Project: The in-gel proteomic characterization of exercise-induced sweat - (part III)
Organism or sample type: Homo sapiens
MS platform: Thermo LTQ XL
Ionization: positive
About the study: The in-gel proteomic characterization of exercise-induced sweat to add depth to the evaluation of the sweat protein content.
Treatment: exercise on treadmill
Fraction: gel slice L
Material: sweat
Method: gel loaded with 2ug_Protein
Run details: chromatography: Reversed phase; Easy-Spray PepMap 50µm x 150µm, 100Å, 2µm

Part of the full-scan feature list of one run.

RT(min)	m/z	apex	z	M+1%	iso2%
36.42	761.729	1.3e6	-	-	-
36.42	762.397	1.2e6	-	-	-
36.42	994.505	8.8e4	-	-	-
36.54	1037.972	1.1e6	2	106	-
36.80	914.474	2.2e5	1	53	15
36.80	603.276	2.1e5	2	67	-
36.94	1191.114	5.5e5	2	134	-
36.94	1050.523	5.2e5	2	125	-
36.94	794.411	5.1e5	3	120	-
36.94	1040.049	3.0e5	2	103	-
36.94	693.701	1.3e5	3	117	-
37.35	1087.026	3.6e6	-	-	-
37.35	964.471	7.3e5	-	-	-
37.35	1207.575	5.8e5	1	66	26
37.35	1189.563	1.1e5	-	-	-
37.47	410.018	4.1e5	1	12	18
37.47	388.036	2.6e5	1	9	20
37.59	999.154	2.3e6	3	158	-
37.59	1057.512	1.5e6	2	113	-
37.59	932.448	3.0e5	3	146	-
37.59	907.450	2.3e5	1	47	-
37.59	1007.456	2.0e5	1	53	21
37.59	1029.440	1.4e5	-	-	-
37.59	1499.732	1.3e5	-	-	-
37.59	1398.168	1.1e5	2	119	-
37.59	1498.226	1.1e5	2	185	-
37.59	1076.483	9.5e4	-	-	-
37.59	1006.482	8.7e4	3	134	-
37.59	1007.809	7.6e4	-	-	-
37.72	961.459	6.8e5	1	15	-
37.72	961.658	6.8e5	1	6	-
37.72	961.858	5.0e5	-	-	-
37.72	961.258	4.7e5	1	54	-
37.72	962.059	3.3e5	-	-	-
37.72	961.057	2.1e5	-	-	-
37.72	1201.571	9.0e4	-	-	-
37.72	704.356	9.0e4	-	-	-
37.72	1203.572	7.9e4	3	169	-
37.85	706.815	3.0e6	2	86	-
37.85	1001.445	5.8e5	1	56	-
37.85	1164.508	5.4e5	1	73	-
37.85	815.366	4.4e5	1	39	-
37.85	1412.624	4.1e5	-	-	-
37.85	716.708	2.9e5	3	89	-
37.85	925.444	2.6e5	3	144	-
37.85	762.727	1.8e5	-	-	-
37.85	700.339	1.6e5	1	41	-
37.85	725.788	1.4e5	-	-	-
37.85	1387.663	1.2e5	2	120	-
37.85	763.061	1.1e5	-	-	-
37.85	959.479	1.1e5	1	54	-
37.85	553.271	9.7e4	-	-	-
37.85	926.781	9.3e4	-	-	-
37.85	1075.061	9.1e4	1	38	-
37.85	537.312	7.7e4	-	-	-
37.97	1037.513	9.8e4	2	131	-
38.08	984.670	1.7e6	1	14	-
38.08	984.871	1.6e6	1	7	-
38.08	985.071	1.2e6	1	3	-
38.08	984.470	1.0e6	1	38	-
38.08	985.271	7.9e5	-	-	-
38.08	1254.694	3.7e5	-	-	-
38.08	984.269	3.7e5	-	-	-
38.08	843.515	1.2e5	-	-	-
38.08	820.893	9.7e4	-	-	-
38.08	1242.595	9.4e4	-	-	-
38.08	638.842	9.0e4	2	73	-
38.08	820.726	8.7e4	3	114	-
38.08	932.198	8.0e4	2	114	-
38.34	835.938	1.9e5	2	59	-
38.48	964.462	5.1e5	1	9	-
38.48	964.261	4.8e5	-	-	-
38.48	964.662	4.5e5	-	-	-
38.48	964.061	3.5e5	1	40	-
38.48	964.861	2.7e5	-	-	-
38.48	839.441	2.0e5	2	54	-
38.48	836.188	1.8e5	-	-	-
38.48	839.692	1.7e5	-	-	-
38.48	963.860	1.3e5	-	-	-
38.48	836.689	7.8e4	-	-	-
38.61	705.122	1.6e5	-	-	-
38.61	704.872	1.6e5	2	73	-
38.61	704.620	9.7e4	1	40	-
38.74	987.673	1.1e6	1	8	-
38.74	987.473	1.0e6	1	17	-
38.74	987.873	8.9e5	-	-	-
38.74	987.273	8.1e5	1	42	-
38.74	988.073	5.6e5	-	-	-
38.74	1242.593	1.3e5	-	-	-
38.74	1242.929	8.5e4	-	-	-
38.74	1243.262	8.1e4	-	-	-
38.87	1004.158	1.1e5	-	-	-
38.87	932.197	9.1e4	-	-	-
39.01	834.446	2.5e5	-	-	-
39.01	834.195	2.4e5	2	81	-
39.01	833.944	1.5e5	1	58	-
39.15	1162.795	1.5e5	2	74	-
39.15	1183.116	1.5e5	2	144	-
39.15	789.080	1.3e5	3	122	-
39.15	1162.545	9.8e4	2	94	-
39.15	1040.050	9.1e4	2	119	-
39.15	693.701	7.8e4	3	102	-
39.43	835.693	6.7e5	-	-	-
39.43	835.443	6.5e5	2	76	-
39.43	831.939	4.2e5	2	61	-
39.43	835.192	4.0e5	1	54	-
39.43	831.689	2.7e5	2	139	-
39.57	1137.284	2.6e5	1	28	-
39.57	1137.033	1.8e5	2	149	-
39.57	1137.784	1.7e5	1	7	-
39.84	1166.298	1.4e5	2	72	-
39.84	1166.047	9.3e4	2	158	-
39.84	801.405	7.7e4	2	90	-
39.84	839.939	7.6e4	-	-	-
39.96	907.986	8.6e6	2	99	-
39.96	1037.538	1.3e6	1	54	-
39.96	918.975	5.8e5	-	-	-
39.96	1324.685	4.8e5	-	-	-
39.96	378.201	4.5e5	-	-	-
39.96	778.432	2.8e5	-	-	-
39.96	491.284	2.6e5	-	-	-
39.96	1008.830	1.1e5	3	149	-
40.49	830.447	9.0e4	-	-	-
40.62	1204.515	1.2e5	-	-	-
40.75	832.687	1.4e5	-	-	-
40.75	832.937	9.6e4	-	-	-
41.02	861.917	1.1e5	1	39	-
41.43	985.442	1.2e5	2	101	-
43.21	1508.351	9.2e4	-	-	-
43.89	1019.485	2.0e5	3	149	-
44.44	837.285	1.3e5	-	-	-
44.44	989.881	8.1e4	1	33	-
44.44	977.446	7.6e4	-	-	-
44.58	906.975	1.1e5	-	-	-
44.58	907.558	9.9e4	-	-	-
44.58	837.900	9.7e4	-	-	-
44.71	907.391	2.2e5	1	20	-
44.71	837.824	1.4e5	-	-	-
44.71	777.980	1.2e5	1	28	19
44.71	778.051	8.8e4	-	-	-
44.85	837.516	3.5e5	-	-	-
44.85	837.439	3.3e5	-	-	-
44.85	907.225	2.3e5	-	-	-
44.85	777.765	1.9e5	1	17	15
44.85	837.747	1.8e5	-	-	-
44.85	777.908	1.8e5	1	32	-
44.85	777.836	1.8e5	-	-	-
44.85	777.622	1.6e5	1	18	-
44.85	989.517	1.5e5	-	-	-
44.85	1230.191	1.3e5	-	-	-
44.85	989.790	1.3e5	-	-	-
44.85	927.483	1.2e5	3	129	-
44.85	906.891	7.5e4	-	-	-
44.85	1088.468	7.5e4	-	-	-
44.98	837.593	3.1e5	-	-	-
44.98	1006.885	1.5e5	-	-	-
44.98	989.426	1.1e5	-	-	-
45.11	907.475	1.6e5	-	-	-
45.11	1107.373	1.4e5	-	-	-
45.11	989.335	9.0e4	-	-	-
45.11	1230.080	8.4e4	3	159	-
45.24	837.670	2.7e5	-	-	-
45.24	907.142	2.6e5	-	-	-
45.24	837.362	2.5e5	1	10	-
45.24	907.308	2.5e5	-	-	-
45.24	907.058	2.2e5	-	-	-
45.24	777.694	2.1e5	-	-	-
45.24	989.699	1.5e5	-	-	-
45.24	989.608	1.3e5	-	-	-
45.24	1007.067	1.1e5	-	-	-
45.24	922.895	1.0e5	-	-	-
45.24	777.550	9.6e4	-	-	-
45.24	923.229	8.0e4	1	43	-
45.38	1006.976	1.3e5	-	-	-
45.38	922.978	9.9e4	1	18	-
45.38	1006.612	9.0e4	-	-	-
45.51	1006.794	1.2e5	-	-	-
45.51	1107.473	1.2e5	-	-	-
45.51	1230.525	1.1e5	-	-	-
45.51	1107.173	7.6e4	-	-	-
45.64	1384.090	9.4e4	-	-	-
45.77	1006.703	1.2e5	-	-	-
46.03	1107.272	1.2e5	-	-	-
46.03	1384.215	8.6e4	-	-	-
46.16	1107.673	8.5e4	1	35	-
46.68	1117.005	1.2e6	1	15	-
46.68	1116.754	1.2e6	2	89	-
46.68	1488.336	9.9e5	3	211	-
46.68	1117.505	7.3e5	-	-	-
46.68	657.233	6.4e5	1	26	6
46.68	1116.503	4.9e5	-	-	-
46.68	366.138	2.4e5	-	-	-
46.68	1903.886	1.5e5	2	195	-
46.68	1494.009	1.4e5	3	216	-
46.68	1503.990	1.2e5	-	-	-
46.68	1503.656	9.4e4	-	-	-
46.68	1501.651	9.4e4	-	-	-
46.68	1501.985	9.3e4	1	62	-
46.68	1501.318	8.7e4	1	74	100
46.68	1758.839	8.2e4	2	109	-
48.39	911.996	8.0e4	-	-	-
52.51	505.333	8.4e4	1	29	5
56.91	563.375	3.7e5	1	28	5
56.91	541.393	9.1e4	1	34	5
58.32	621.416	2.5e6	1	33	-
58.32	599.435	2.1e6	1	34	-
58.67	415.210	3.6e6	1	27	-
58.67	657.477	1.0e6	1	36	-
58.67	432.237	7.9e5	-	-	-
58.67	437.192	1.5e5	1	25	-
58.79	407.299	1.2e5	-	-	-
58.79	465.341	8.0e4	1	25	-
59.06	795.542	1.6e5	1	41	12
59.20	853.583	1.2e5	1	48	13
59.20	848.628	1.0e5	1	46	12
